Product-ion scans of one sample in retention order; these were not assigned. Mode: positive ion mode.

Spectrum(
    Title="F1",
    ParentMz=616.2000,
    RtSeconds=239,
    ions=[(123.1164, 6), (229.1013, 5), (246.3048, 6), (265.9445, 8), (395.8297, 5), (476.0926, 6), (476.1737, 9), (484.1248, 6), (497.1473, 13), (498.1469, 44), (499.1585, 20), (501.1797, 8), (539.9713, 5), (540.0030, 8), (557.1607, 100), (558.1671, 27), (558.9902, 6), (559.1697, 12), (581.2456, 10), (600.2791, 6), (601.1971, 6), (614.1719, 43)]
)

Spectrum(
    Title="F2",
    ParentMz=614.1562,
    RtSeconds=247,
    ions=[(146.0946, 29), (215.1252, 34), (297.1226, 44), (299.1411, 65), (301.1195, 24), (302.9984, 22), (350.9021, 27), (417.2854, 25), (423.7449, 22), (480.2027, 24), (481.2122, 22), (502.9992, 27), (511.9691, 22), (515.1578, 24), (533.2989, 22), (543.0399, 25), (554.2053, 26), (557.1592, 36), (557.3445, 28), (573.1481, 31), (584.2811, 22), (614.1583, 100)]
)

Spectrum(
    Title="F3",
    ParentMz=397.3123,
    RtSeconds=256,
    ions=[(115.0859, 53), (135.1164, 49), (143.0143, 44), (156.9883, 47), (159.1175, 59), (171.1148, 40), (185.1504, 39), (274.1824, 39), (275.1993, 40), (295.2584, 49), (315.2731, 39), (328.8974, 42), (329.2549, 46), (353.2067, 39), (359.2603, 42), (373.1842, 42), (378.2645, 47), (379.2736, 57), (379.3192, 100), (392.8730, 45), (395.2449, 51), (395.3627, 69)]
)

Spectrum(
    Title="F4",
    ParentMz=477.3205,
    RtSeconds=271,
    ions=[(163.1486, 9), (172.1244, 7), (189.0738, 7), (245.1501, 8), (249.0103, 8), (290.2227, 8), (299.1081, 8), (307.1912, 8), (333.1044, 8), (358.0196, 7), (390.7927, 8), (399.0832, 8), (408.2964, 8), (410.1683, 9), (424.2921, 8), (424.8992, 8), (439.1805, 7), (446.8078, 8), (455.1959, 8), (456.6927, 8), (475.3019, 17), (477.3220, 100)]
)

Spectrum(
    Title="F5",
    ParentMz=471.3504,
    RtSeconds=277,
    ions=[(83.0859, 10), (99.0798, 9), (165.0704, 9), (184.8875, 8), (196.9614, 8), (222.1590, 9), (253.1504, 9), (260.8922, 8), (284.2211, 9), (293.2085, 8), (296.1577, 9), (302.2549, 8), (306.1097, 9), (325.8208, 9), (336.9798, 10), (345.0376, 10), (362.2820, 8), (413.9426, 12), (419.3432, 8), (425.0607, 13), (433.3254, 10), (471.3510, 100)]
)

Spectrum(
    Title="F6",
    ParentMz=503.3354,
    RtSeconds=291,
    ions=[(127.1116, 9), (140.0143, 8), (184.8878, 8), (189.0055, 8), (222.9923, 9), (229.0989, 9), (243.9267, 11), (271.0924, 8), (271.9478, 9), (337.2370, 9), (365.1416, 9), (383.7108, 9), (407.7148, 8), (415.2556, 9), (420.1006, 10), (423.2057, 12), (423.3225, 8), (467.4155, 11), (484.3644, 14), (485.3531, 8), (501.3214, 37), (503.3372, 100)]
)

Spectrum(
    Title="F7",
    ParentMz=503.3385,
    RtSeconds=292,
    ions=[(85.0291, 9), (145.1035, 11), (189.0588, 11), (205.0537, 12), (227.1254, 12), (249.1641, 10), (257.8300, 11), (259.1837, 9), (263.1553, 8), (277.0638, 8), (283.1870, 21), (284.1948, 9), (307.9972, 13), (317.2193, 11), (344.1768, 8), (396.0695, 9), (423.1113, 11), (423.2035, 8), (424.2092, 9), (495.1704, 9), (501.3185, 14), (503.3323, 100)]
)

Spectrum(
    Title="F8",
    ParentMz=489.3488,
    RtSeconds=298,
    ions=[(107.9541, 6), (127.1163, 7), (209.1616, 4), (237.1177, 5), (237.2083, 5), (247.9366, 5), (259.1688, 5), (319.2604, 4), (328.7043, 4), (331.2675, 7), (340.2709, 6), (345.2540, 7), (361.3346, 5), (403.2227, 5), (427.3573, 6), (446.2098, 4), (471.3478, 9), (475.3483, 6), (486.3337, 6), (487.1708, 6), (487.3435, 100), (489.3448, 27)]
)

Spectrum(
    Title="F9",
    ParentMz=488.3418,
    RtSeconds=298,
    ions=[(83.0848, 23), (95.0845, 27), (173.1286, 21), (175.1481, 23), (178.9767, 26), (207.1188, 22), (279.2407, 23), (327.2357, 32), (329.2248, 25), (415.3258, 31), (419.1595, 26), (420.7171, 24), (421.4635, 23), (436.2025, 22), (438.3199, 24), (443.3195, 22), (455.3720, 29), (467.3540, 22), (469.3344, 29), (485.3236, 43), (486.3175, 38), (488.3461, 100)]
)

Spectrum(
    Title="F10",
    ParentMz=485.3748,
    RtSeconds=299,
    ions=[(79.0527, 58), (80.9514, 55), (82.9461, 48), (111.1255, 52), (113.0950, 49), (119.0842, 51), (121.0639, 49), (213.8632, 74), (275.3329, 46), (293.2661, 74), (299.1978, 49), (299.2646, 59), (320.2697, 74), (365.2717, 100), (400.2082, 49), (413.3344, 52), (432.3512, 51), (443.3521, 57), (444.0684, 54), (451.2781, 51), (469.3355, 49), (483.3476, 46)]
)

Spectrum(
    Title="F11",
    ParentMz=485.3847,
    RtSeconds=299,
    ions=[(81.0694, 100), (113.0892, 54), (141.0890, 58), (215.1319, 47), (225.0165, 46), (241.1960, 55), (291.2336, 65), (307.2745, 45), (329.2487, 62), (336.2621, 43), (339.1804, 55), (393.8290, 43), (401.3393, 46), (423.2964, 45), (423.3486, 81), (429.3395, 74), (431.3483, 96), (432.3487, 73), (438.1918, 45), (447.3426, 55), (449.3702, 58), (470.3509, 68)]
)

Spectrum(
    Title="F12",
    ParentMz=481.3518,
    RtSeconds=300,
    ions=[(138.0668, 8), (153.0930, 9), (166.1282, 9), (217.1998, 9), (263.2031, 9), (265.9465, 8), (277.2571, 8), (289.2576, 10), (304.2786, 9), (307.2438, 9), (339.2547, 32), (345.2941, 13), (377.7046, 9), (409.3076, 11), (431.3485, 11), (447.3332, 11), (465.3558, 12), (466.3212, 9), (467.3744, 10), (479.3297, 29), (479.3777, 21), (481.3534, 100)]
)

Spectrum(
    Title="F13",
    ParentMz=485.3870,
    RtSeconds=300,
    ions=[(127.1092, 48), (139.1072, 38), (169.0117, 47), (212.1478, 48), (218.0893, 44), (249.1462, 45), (299.2634, 60), (307.2647, 57), (322.0616, 47), (347.2632, 63), (406.3516, 40), (413.3567, 53), (423.3455, 39), (431.3450, 80), (449.3746, 80), (450.3716, 40), (465.3552, 46), (466.3607, 51), (467.3733, 100), (468.3756, 70), (474.0918, 42), (482.3583, 57)]
)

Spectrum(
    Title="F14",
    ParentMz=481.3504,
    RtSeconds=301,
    ions=[(77.0385, 6), (159.0881, 5), (169.0983, 5), (195.1021, 7), (251.2027, 7), (259.2445, 6), (265.1082, 5), (277.2133, 5), (307.2722, 5), (339.2481, 21), (340.2559, 7), (367.2543, 5), (415.3398, 6), (429.3372, 6), (431.3524, 13), (441.9606, 6), (448.3567, 5), (461.3340, 6), (462.1984, 6), (467.3675, 7), (479.3318, 16), (481.3511, 100)]
)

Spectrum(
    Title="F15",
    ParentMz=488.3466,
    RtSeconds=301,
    ions=[(133.1007, 25), (141.1304, 22), (170.9187, 19), (189.1298, 24), (193.1554, 20), (199.1712, 30), (223.9687, 24), (263.2376, 26), (347.1544, 22), (347.2626, 28), (373.2465, 21), (377.2673, 23), (445.1890, 20), (449.3631, 35), (450.3643, 33), (453.3174, 19), (467.3718, 19), (468.3854, 23), (471.3415, 25), (485.3282, 83), (486.3245, 53), (488.3455, 100)]
)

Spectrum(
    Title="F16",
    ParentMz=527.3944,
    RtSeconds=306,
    ions=[(146.1277, 7), (162.9082, 15), (229.0372, 10), (271.9595, 7), (273.2119, 10), (334.1094, 8), (350.2008, 7), (363.1857, 8), (381.2971, 8), (392.9729, 9), (431.3639, 13), (442.2030, 9), (478.3781, 11), (480.1739, 8), (484.3433, 8), (484.7162, 8), (488.4264, 10), (493.2254, 8), (508.3228, 8), (510.3144, 9), (525.4237, 8), (527.3924, 100)]
)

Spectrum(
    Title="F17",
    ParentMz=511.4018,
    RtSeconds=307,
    ions=[(95.0850, 10), (111.1138, 10), (157.1228, 11), (176.1496, 10), (189.1647, 10), (218.1985, 10), (224.2145, 10), (245.2252, 13), (247.2119, 10), (256.2682, 18), (281.2397, 10), (283.2709, 21), (336.3084, 13), (345.2397, 11), (391.3681, 10), (403.3529, 11), (449.3333, 13), (491.3880, 10), (493.2478, 12), (493.3890, 23), (508.3648, 13), (509.3827, 100)]
)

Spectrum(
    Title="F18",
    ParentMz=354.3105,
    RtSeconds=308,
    ions=[(83.0843, 12), (99.0621, 18), (103.0593, 21), (117.0706, 12), (125.0610, 11), (127.0965, 12), (132.0873, 11), (145.1076, 14), (147.0827, 18), (149.1317, 12), (155.1217, 14), (182.0282, 12), (184.9803, 11), (185.0099, 14), (187.0087, 11), (187.1048, 11), (203.0187, 16), (219.0475, 12), (230.0543, 12), (313.2949, 26), (329.1628, 19), (331.3007, 100)]
)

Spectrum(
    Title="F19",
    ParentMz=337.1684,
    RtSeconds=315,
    ions=[(156.9798, 6), (167.0185, 6), (167.0318, 6), (170.9951, 9), (171.0289, 4), (174.9930, 13), (181.0360, 5), (185.0144, 11), (189.0049, 19), (199.0007, 15), (199.0257, 9), (203.0207, 10), (215.0405, 5), (225.0430, 19), (226.0478, 6), (229.0339, 6), (231.0407, 5), (239.0594, 17), (243.0531, 7), (253.0748, 7), (335.1518, 17), (337.1689, 100)]
)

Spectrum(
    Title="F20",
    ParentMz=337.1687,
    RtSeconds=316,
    ions=[(167.0408, 10), (170.9986, 21), (171.0341, 6), (183.0360, 7), (185.0114, 30), (189.0076, 19), (191.0028, 9), (195.9468, 6), (199.0268, 12), (203.0226, 8), (209.0540, 6), (211.0254, 7), (223.0224, 6), (225.0396, 13), (227.0378, 7), (227.0686, 6), (239.0616, 7), (241.0658, 6), (247.0987, 6), (253.0648, 8), (335.1543, 25), (337.1681, 100)]
)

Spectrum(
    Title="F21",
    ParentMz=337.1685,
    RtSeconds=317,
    ions=[(140.9941, 10), (155.0024, 11), (167.0353, 9), (170.9951, 29), (172.9957, 9), (174.9902, 11), (177.0255, 9), (181.0534, 21), (185.0102, 39), (189.0076, 21), (191.0012, 14), (199.0054, 13), (203.0240, 11), (211.0257, 13), (225.0399, 15), (229.0482, 9), (235.0950, 12), (239.0574, 32), (253.0741, 19), (267.0891, 17), (335.1605, 22), (337.1674, 100)]
)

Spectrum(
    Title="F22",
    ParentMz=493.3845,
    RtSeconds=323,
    ions=[(110.0581, 6), (176.1120, 4), (201.1686, 9), (209.1595, 4), (210.1161, 7), (211.0758, 4), (247.1876, 4), (268.1405, 4), (317.2506, 4), (337.1436, 4), (341.2578, 5), (345.2793, 4), (433.4102, 5), (439.3583, 9), (441.3836, 7), (457.3607, 8), (459.3925, 8), (475.3835, 12), (490.3575, 12), (491.3161, 22), (491.3720, 100), (493.3782, 11)]
)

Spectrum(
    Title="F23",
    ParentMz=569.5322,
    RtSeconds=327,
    ions=[(108.0888, 4), (246.2405, 4), (282.2825, 5), (299.1111, 4), (315.2368, 5), (317.2490, 5), (347.1961, 4), (392.2068, 4), (526.3069, 7), (527.3063, 11), (531.4398, 5), (533.3549, 4), (535.3408, 5), (536.3307, 5), (539.3148, 5), (549.4480, 5), (551.5168, 8), (552.5430, 6), (565.5231, 6), (566.3702, 4), (566.5740, 4), (569.5338, 100)]
)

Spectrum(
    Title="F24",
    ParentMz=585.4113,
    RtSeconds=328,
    ions=[(144.0803, 9), (265.9831, 6), (271.2371, 7), (283.1737, 6), (285.1047, 7), (297.1253, 6), (301.1369, 7), (321.2895, 6), (329.0007, 7), (361.2339, 100), (362.2423, 18), (503.2751, 9), (505.2850, 8), (506.2993, 6), (516.2080, 7), (535.4237, 7), (541.0762, 6), (582.3238, 10), (583.2507, 13), (583.3338, 6), (583.5402, 6), (585.4105, 93)]
)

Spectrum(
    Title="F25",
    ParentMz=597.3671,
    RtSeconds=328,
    ions=[(172.0019, 5), (184.1130, 6), (231.0470, 10), (287.1457, 8), (313.2987, 7), (323.1842, 8), (339.2191, 5), (344.1169, 5), (353.1686, 8), (373.1851, 9), (391.1992, 35), (392.2025, 11), (393.1986, 19), (394.2015, 5), (413.3448, 6), (558.4449, 7), (561.4838, 8), (577.4343, 6), (577.5460, 5), (595.4038, 6), (595.5489, 100), (597.3668, 22)]
)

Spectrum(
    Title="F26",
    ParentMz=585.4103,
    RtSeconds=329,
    ions=[(361.1823, 4), (361.2330, 100), (362.2372, 22), (505.2792, 5), (583.2508, 6), (583.3875, 12), (585.4098, 50)]
)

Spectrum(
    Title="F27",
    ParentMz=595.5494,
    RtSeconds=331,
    ions=[(98.1286, 5), (173.0091, 4), (181.1608, 5), (279.2340, 22), (295.2343, 8), (389.3379, 8), (391.2061, 11), (392.1999, 6), (415.3512, 5), (427.1543, 6), (509.4229, 4), (527.4617, 4), (557.4648, 5), (561.4935, 7), (575.4630, 5), (577.5353, 12), (579.5350, 13), (592.3934, 6), (592.4348, 5), (593.3764, 7), (593.4698, 10), (595.5491, 100)]
)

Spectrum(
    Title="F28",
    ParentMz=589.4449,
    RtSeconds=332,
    ions=[(139.0791, 7), (161.1321, 10), (221.1104, 6), (279.2324, 17), (305.1721, 7), (311.2403, 10), (312.2502, 7), (337.1730, 7), (339.2569, 7), (401.3437, 7), (414.3627, 7), (468.8101, 7), (505.2720, 8), (507.2890, 15), (514.4692, 7), (551.3060, 7), (555.4383, 7), (573.4525, 18), (587.3676, 7), (587.4265, 27), (587.5480, 100), (589.4406, 39)]
)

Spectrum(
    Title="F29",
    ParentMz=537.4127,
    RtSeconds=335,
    ions=[(115.0432, 20), (130.0965, 10), (133.1144, 10), (223.1690, 21), (256.9212, 12), (265.1992, 13), (281.2478, 23), (299.2596, 15), (300.2636, 12), (321.2602, 11), (337.2347, 25), (339.2547, 13), (340.2616, 10), (341.2527, 14), (386.6771, 13), (387.2779, 16), (389.3512, 15), (462.2754, 13), (494.3805, 10), (505.4275, 13), (535.3971, 68), (537.4184, 100)]
)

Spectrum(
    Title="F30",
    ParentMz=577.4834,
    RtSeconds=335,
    ions=[(81.0703, 12), (117.0732, 15), (120.0932, 15), (125.0973, 28), (147.1206, 17), (156.1114, 14), (165.1284, 16), (211.0615, 14), (273.2186, 12), (279.2284, 16), (341.1764, 12), (344.8562, 13), (349.3554, 13), (381.3009, 24), (419.3438, 19), (463.3907, 16), (556.4498, 12), (557.3099, 14), (557.4554, 27), (558.4595, 17), (575.3921, 22), (577.4752, 100)]
)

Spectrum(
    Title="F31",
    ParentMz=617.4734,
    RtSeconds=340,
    ions=[(229.9241, 4), (287.9554, 4), (299.2609, 7), (337.2373, 9), (338.2433, 5), (339.2471, 5), (477.9799, 5), (540.0122, 10), (558.0239, 7), (615.3917, 5), (615.4594, 100), (617.4763, 89)]
)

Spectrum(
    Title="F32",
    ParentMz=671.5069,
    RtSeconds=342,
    ions=[(162.9140, 6), (171.1365, 4), (185.0085, 4), (228.0977, 5), (243.1692, 4), (248.2501, 4), (395.1491, 4), (574.1537, 4), (610.9511, 5), (615.4180, 4), (628.4225, 5), (632.1630, 21), (633.4207, 4), (635.1753, 4), (638.4495, 5), (639.4623, 10), (640.2059, 5), (651.1027, 4), (653.1680, 6), (668.1806, 6), (669.4454, 6), (671.5095, 100)]
)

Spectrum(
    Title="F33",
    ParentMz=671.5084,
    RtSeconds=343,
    ions=[(171.0995, 10), (227.1284, 6), (251.1122, 7), (300.9856, 5), (308.1757, 6), (505.3731, 6), (530.3544, 5), (551.3730, 6), (551.9432, 9), (566.4843, 7), (573.1567, 5), (602.4587, 6), (627.1589, 6), (632.1736, 15), (637.4420, 13), (639.4695, 7), (652.1773, 7), (654.1566, 5), (668.6570, 7), (669.1897, 7), (669.4556, 8), (671.5120, 100)]
)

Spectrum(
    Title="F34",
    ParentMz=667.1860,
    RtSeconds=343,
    ions=[(145.0932, 12), (145.1238, 35), (163.1469, 12), (187.0263, 13), (217.1727, 12), (243.1541, 19), (289.2378, 15), (333.8253, 18), (398.2220, 12), (430.1698, 18), (479.0808, 12), (543.2639, 12), (583.3965, 15), (625.5073, 15), (629.2132, 17), (631.1710, 100), (632.1716, 27), (633.1603, 30), (649.1825, 27), (650.1846, 20), (664.1539, 24), (667.1771, 53)]
)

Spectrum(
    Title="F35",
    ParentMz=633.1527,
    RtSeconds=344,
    ions=[(223.0656, 8), (251.0562, 4), (255.1079, 4), (278.1480, 4), (300.2524, 6), (309.1435, 4), (332.1084, 10), (344.1079, 14), (373.1039, 14), (429.0907, 7), (457.3140, 4), (459.3325, 5), (569.4785, 5), (570.4501, 5), (575.4460, 5), (595.4716, 4), (617.4103, 4), (630.2489, 7), (631.2510, 4), (631.4601, 6), (631.4860, 8), (633.1505, 100)]
)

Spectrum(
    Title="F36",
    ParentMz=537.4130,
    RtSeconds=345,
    ions=[(134.0265, 4), (138.9519, 4), (153.0898, 4), (185.1373, 4), (205.0974, 4), (213.1533, 4), (218.0245, 4), (224.0991, 4), (245.1577, 4), (266.0921, 4), (277.2284, 11), (278.2271, 4), (282.2787, 7), (295.2295, 5), (299.2562, 4), (323.2953, 4), (339.2536, 39), (340.2594, 5), (410.4120, 5), (512.2770, 4), (535.4413, 4), (537.4138, 100)]
)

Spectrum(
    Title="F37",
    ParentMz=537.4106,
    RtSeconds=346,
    ions=[(151.1095, 3), (225.0429, 4), (277.2146, 6), (283.3142, 4), (295.2260, 4), (321.2390, 8), (331.2640, 3), (339.2489, 20), (340.2210, 3), (340.2581, 4), (347.3041, 3), (349.3150, 7), (386.8837, 4), (399.2473, 5), (405.3664, 4), (481.4317, 4), (485.3953, 4), (493.3165, 4), (534.3071, 4), (534.3695, 4), (535.3848, 8), (537.4139, 100)]
)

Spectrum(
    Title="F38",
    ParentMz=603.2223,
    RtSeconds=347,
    ions=[(255.1207, 14), (277.1333, 16), (283.0843, 9), (291.1124, 38), (292.1157, 16), (301.1151, 11), (303.2925, 8), (309.1216, 100), (311.1286, 17), (316.2736, 9), (321.1236, 17), (335.0983, 24), (353.1007, 8), (381.1142, 9), (382.0527, 9), (478.1303, 11), (533.2103, 9), (559.2372, 8), (561.2344, 16), (600.4645, 13), (601.4465, 22), (603.2281, 26)]
)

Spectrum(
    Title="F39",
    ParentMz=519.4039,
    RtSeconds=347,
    ions=[(85.0991, 6), (155.1098, 6), (187.1082, 6), (237.1464, 15), (238.1545, 8), (239.1639, 90), (240.1682, 44), (295.2334, 6), (303.2333, 32), (304.2368, 9), (377.2682, 27), (391.2706, 7), (405.3630, 10), (406.3034, 6), (438.1090, 7), (478.6841, 6), (502.3916, 7), (503.4033, 11), (503.4498, 6), (517.3467, 8), (517.3840, 15), (519.4048, 100)]
)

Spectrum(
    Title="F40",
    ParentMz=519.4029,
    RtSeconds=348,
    ions=[(239.1622, 54), (240.1683, 9), (249.1897, 3), (303.2323, 11), (337.2955, 3), (345.2708, 3), (378.2734, 3), (391.2887, 2), (468.3910, 2), (503.4099, 4), (505.4233, 5), (517.3874, 10), (519.4035, 100)]
)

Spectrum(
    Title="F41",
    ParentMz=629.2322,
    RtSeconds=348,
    ions=[(186.1233, 5), (283.1079, 8), (296.0293, 4), (299.1410, 7), (331.1026, 100), (332.1124, 5), (333.1007, 4), (343.1056, 40), (344.1056, 7), (349.1960, 5), (373.1046, 5), (430.3917, 5), (627.4509, 5)]
)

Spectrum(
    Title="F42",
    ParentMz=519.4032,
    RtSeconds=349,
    ions=[(163.1118, 4), (175.0250, 4), (183.1533, 4), (189.1616, 4), (237.0746, 3), (237.1485, 5), (239.1643, 64), (240.1628, 13), (257.1749, 8), (259.2127, 4), (263.2358, 4), (303.2323, 21), (304.2341, 5), (377.2647, 8), (391.3600, 4), (405.3741, 5), (503.4000, 6), (505.4271, 9), (516.3648, 4), (517.3854, 10), (517.4260, 6), (519.4037, 100)]
)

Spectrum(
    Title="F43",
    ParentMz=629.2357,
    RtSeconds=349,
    ions=[(130.0657, 5), (185.0009, 4), (253.2236, 5), (285.0063, 5), (299.0600, 5), (310.1403, 5), (331.1056, 100), (332.1076, 24), (338.1620, 6), (339.1516, 5), (341.1270, 7), (343.1043, 44), (351.2510, 6), (369.1396, 5), (373.1275, 5), (441.1805, 5), (573.0331, 6), (577.1402, 6), (585.2385, 5), (626.4163, 6), (627.4678, 8), (629.2398, 37)]
)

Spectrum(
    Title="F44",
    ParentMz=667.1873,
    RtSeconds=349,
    ions=[(187.1085, 6), (284.1238, 6), (299.1430, 7), (331.1090, 8), (332.1068, 8), (347.0575, 6), (572.1528, 9), (573.1476, 9), (619.4960, 6), (629.1681, 7), (629.2461, 7), (630.1694, 6), (631.1633, 100), (632.1656, 60), (633.1670, 11), (639.1881, 10), (649.1755, 10), (651.3616, 6), (663.1576, 13), (664.1583, 8), (665.5352, 7), (667.1787, 26)]
)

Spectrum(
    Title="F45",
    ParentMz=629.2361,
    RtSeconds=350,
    ions=[(170.9911, 8), (199.1510, 10), (253.1167, 7), (278.7194, 7), (299.2580, 7), (313.0999, 8), (321.1169, 7), (331.1058, 100), (332.1070, 34), (337.1562, 7), (343.1037, 54), (344.1042, 16), (351.2192, 7), (375.1901, 8), (391.2082, 8), (393.3094, 7), (454.3856, 8), (507.2079, 8), (569.2461, 7), (625.6729, 7), (627.4294, 11), (629.2410, 52)]
)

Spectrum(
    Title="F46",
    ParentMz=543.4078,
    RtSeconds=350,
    ions=[(80.9469, 57), (95.0860, 56), (147.1188, 81), (152.1167, 54), (245.1438, 79), (256.2660, 50), (259.0042, 49), (261.1437, 63), (262.1520, 54), (295.2205, 47), (313.2987, 56), (320.2214, 47), (321.2432, 90), (445.3392, 50), (466.8580, 50), (497.3963, 49), (515.2627, 71), (523.2974, 59), (525.4755, 60), (527.4211, 60), (540.5457, 100), (541.4007, 100)]
)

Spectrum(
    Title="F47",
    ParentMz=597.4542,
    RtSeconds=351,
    ions=[(123.1148, 15), (171.1065, 20), (185.1177, 22), (189.1117, 17), (263.2323, 22), (279.2405, 17), (280.2386, 17), (297.2450, 22), (405.3706, 63), (435.3491, 30), (435.3853, 17), (436.3505, 29), (541.4650, 17), (559.4708, 100), (560.4797, 22), (561.4868, 34), (577.4862, 97), (578.4963, 31), (579.4937, 51), (594.4662, 20), (595.4381, 56), (597.4499, 92)]
)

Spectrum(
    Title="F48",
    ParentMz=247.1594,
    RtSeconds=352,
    ions=[(80.9461, 4), (120.9704, 6), (124.0875, 100), (125.0906, 14), (148.0894, 5), (206.1472, 4)]
)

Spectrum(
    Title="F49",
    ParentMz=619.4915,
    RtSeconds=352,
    ions=[(337.2347, 12), (339.2545, 10), (477.9923, 4), (540.0070, 19), (616.4590, 5), (617.3960, 4), (617.4772, 100), (619.4916, 64)]
)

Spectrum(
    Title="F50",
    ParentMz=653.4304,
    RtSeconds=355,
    ions=[(170.9959, 20), (184.8863, 9), (190.8989, 8), (195.0321, 9), (230.0460, 8), (255.1127, 9), (324.3102, 7), (353.1595, 9), (371.1772, 15), (372.1805, 9), (373.1922, 32), (374.1940, 12), (389.1796, 8), (391.1974, 100), (393.1924, 25), (395.1921, 12), (511.2997, 8), (551.4006, 8), (578.4896, 8), (585.2746, 8), (651.4060, 32), (653.4224, 53)]
)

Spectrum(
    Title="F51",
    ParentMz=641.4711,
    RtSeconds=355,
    ions=[(190.9033, 10), (194.0958, 13), (240.0667, 11), (285.8165, 10), (309.2680, 10), (311.7863, 15), (341.2095, 11), (361.2339, 38), (371.1666, 10), (391.1909, 16), (467.2622, 10), (561.3390, 12), (571.5168, 10), (574.9139, 11), (576.0135, 11), (581.2197, 15), (581.5818, 15), (597.3923, 21), (619.6974, 14), (623.5239, 11), (639.4530, 41), (641.4682, 100)]
)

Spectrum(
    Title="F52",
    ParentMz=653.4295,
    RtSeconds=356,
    ions=[(167.0387, 6), (185.0215, 8), (241.0668, 6), (259.0781, 6), (268.9301, 6), (283.1245, 7), (299.2538, 9), (307.2632, 6), (332.1436, 6), (371.1799, 14), (373.1900, 19), (380.8273, 6), (391.2019, 100), (391.3506, 6), (392.1948, 20), (393.2027, 42), (394.1990, 11), (549.3012, 6), (611.2568, 7), (651.4058, 14), (651.4603, 7), (653.4229, 28)]
)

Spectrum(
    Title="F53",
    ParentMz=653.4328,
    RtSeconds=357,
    ions=[(187.0015, 9), (201.0471, 22), (215.1454, 9), (229.0463, 9), (281.2519, 14), (297.2380, 14), (307.2432, 9), (371.1738, 17), (373.1949, 42), (374.2042, 14), (375.1881, 16), (390.1974, 14), (391.1995, 88), (392.2021, 23), (393.1937, 100), (414.2131, 9), (486.3575, 9), (619.4335, 13), (621.4380, 11), (650.4622, 10), (651.4121, 31), (653.4265, 87)]
)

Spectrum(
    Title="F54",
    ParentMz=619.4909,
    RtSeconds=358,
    ions=[(186.9612, 1), (331.9554, 1), (333.9485, 1), (337.2363, 2), (338.2461, 1), (339.2530, 17), (340.2560, 4), (351.9582, 1), (413.9860, 1), (415.9726, 1), (455.9858, 2), (475.9932, 2), (477.9849, 3), (540.0082, 6), (541.0059, 1), (558.0145, 2), (616.4588, 3), (617.4791, 20), (619.4918, 100)]
)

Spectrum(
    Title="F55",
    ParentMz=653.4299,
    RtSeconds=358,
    ions=[(185.0136, 8), (190.0005, 7), (242.0804, 7), (301.0953, 17), (303.0793, 12), (339.1909, 7), (371.1692, 27), (372.1782, 7), (373.1893, 18), (374.1939, 9), (375.1842, 16), (389.1828, 15), (391.1994, 100), (392.2057, 47), (393.1977, 23), (404.0972, 8), (409.8692, 7), (511.9095, 8), (650.5161, 7), (651.4037, 11), (651.5126, 8), (653.4331, 34)]
)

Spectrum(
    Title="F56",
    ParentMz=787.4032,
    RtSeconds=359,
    ions=[(184.0718, 21), (184.8877, 4), (196.8470, 5), (339.2524, 22), (616.4586, 7), (617.4756, 21), (618.4737, 10), (619.4917, 100), (620.4980, 40), (621.4928, 9), (622.4924, 6), (636.8657, 5), (663.4485, 6)]
)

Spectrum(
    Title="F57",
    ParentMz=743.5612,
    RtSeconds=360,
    ions=[(184.0745, 10), (185.1175, 9), (269.0133, 10), (300.1289, 8), (339.1983, 9), (342.1982, 9), (365.1328, 12), (385.7461, 8), (431.0446, 8), (437.1835, 8), (530.6564, 10), (533.4230, 8), (573.4432, 11), (574.4542, 14), (576.4862, 8), (623.3750, 11), (696.4828, 9), (710.4608, 8), (723.5833, 12), (740.6896, 8), (741.4070, 29), (743.5698, 100)]
)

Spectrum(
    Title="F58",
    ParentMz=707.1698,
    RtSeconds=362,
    ions=[(136.0575, 4), (156.9983, 4), (163.9116, 4), (298.0836, 4), (299.0638, 3), (317.1827, 4), (331.0483, 4), (350.9145, 3), (353.1666, 4), (355.0782, 6), (359.0295, 3), (359.0734, 6), (372.1089, 4), (390.0012, 4), (393.1413, 4), (430.0977, 7), (448.1237, 4), (514.4326, 4), (646.4265, 3), (673.4128, 5), (705.4686, 5), (707.1716, 100)]
)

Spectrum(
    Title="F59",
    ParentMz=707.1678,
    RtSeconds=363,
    ions=[(147.0647, 2), (226.0536, 2), (263.1518, 2), (299.0903, 2), (301.0591, 3), (356.0714, 2), (357.0711, 3), (360.0281, 2), (369.8373, 2), (371.1027, 8), (373.0964, 3), (421.3322, 2), (431.0899, 3), (446.1161, 3), (447.1074, 3), (542.6525, 2), (571.4368, 2), (657.9904, 2), (664.0104, 2), (703.3969, 2), (705.4666, 3), (707.1677, 100)]
)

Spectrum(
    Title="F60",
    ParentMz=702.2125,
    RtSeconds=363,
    ions=[(223.0706, 31), (225.0579, 15), (266.9977, 25), (269.0033, 17), (281.0545, 23), (285.0114, 18), (297.0813, 31), (299.0628, 28), (300.0678, 14), (355.0687, 96), (356.0737, 32), (357.0703, 24), (359.0276, 20), (371.1017, 100), (372.0995, 22), (374.0826, 14), (429.0914, 37), (445.1253, 47), (446.1228, 28), (447.1185, 18), (519.1334, 14), (664.4645, 17)]
)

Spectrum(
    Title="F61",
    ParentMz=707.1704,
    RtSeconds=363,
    ions=[(207.0329, 2), (223.0625, 5), (243.0785, 2), (298.0895, 4), (319.0586, 2), (355.0621, 4), (357.0857, 4), (358.0681, 2), (371.1050, 2), (372.1001, 3), (373.1031, 2), (379.2907, 2), (411.3276, 2), (430.0771, 3), (431.0797, 2), (434.5322, 2), (445.1082, 2), (536.3416, 2), (603.3895, 2), (645.4472, 2), (705.4436, 2), (707.1688, 100)]
)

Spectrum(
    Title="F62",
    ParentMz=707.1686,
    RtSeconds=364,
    ions=[(109.1019, 6), (184.8949, 4), (223.0675, 5), (225.0469, 4), (243.2135, 4), (318.1769, 3), (321.2430, 4), (341.0295, 3), (358.7126, 4), (369.8536, 4), (371.1014, 8), (430.0972, 9), (445.1226, 6), (445.8792, 5), (447.1136, 9), (565.3842, 3), (625.3987, 4), (647.2879, 4), (656.0624, 4), (666.6370, 4), (705.4786, 3), (707.1696, 100)]
)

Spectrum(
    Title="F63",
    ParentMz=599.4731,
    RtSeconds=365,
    ions=[(123.1186, 65), (139.1128, 50), (153.0907, 40), (171.0999, 35), (189.1182, 44), (207.2158, 35), (269.1960, 36), (281.2498, 88), (299.2614, 47), (302.2175, 56), (319.2208, 37), (322.2949, 37), (344.7864, 37), (516.3506, 40), (561.4905, 95), (562.4971, 42), (579.5083, 100), (580.4984, 63), (596.4262, 40), (596.5954, 40), (597.4276, 48), (597.4620, 65)]
)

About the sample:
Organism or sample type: Homo sapiens
Instrument: maXis
Preparation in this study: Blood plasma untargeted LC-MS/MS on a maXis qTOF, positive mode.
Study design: Human blood plasma was collected over time after a dose of probe drugs (omeprazole, dextromethorphan, caffeine, midazolam) before and after antibiotic treatment to test how the gut microbiome affects drug metabolism. The data also serve to test ion identity networking.
Method: LC-MS/MS positive mode maXis
Clinical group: before antibiotics
Time: 005 min after dosing
Material: blood plasma
Treatment: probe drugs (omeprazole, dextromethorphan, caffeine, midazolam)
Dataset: INN - Drug Metabolism Blood
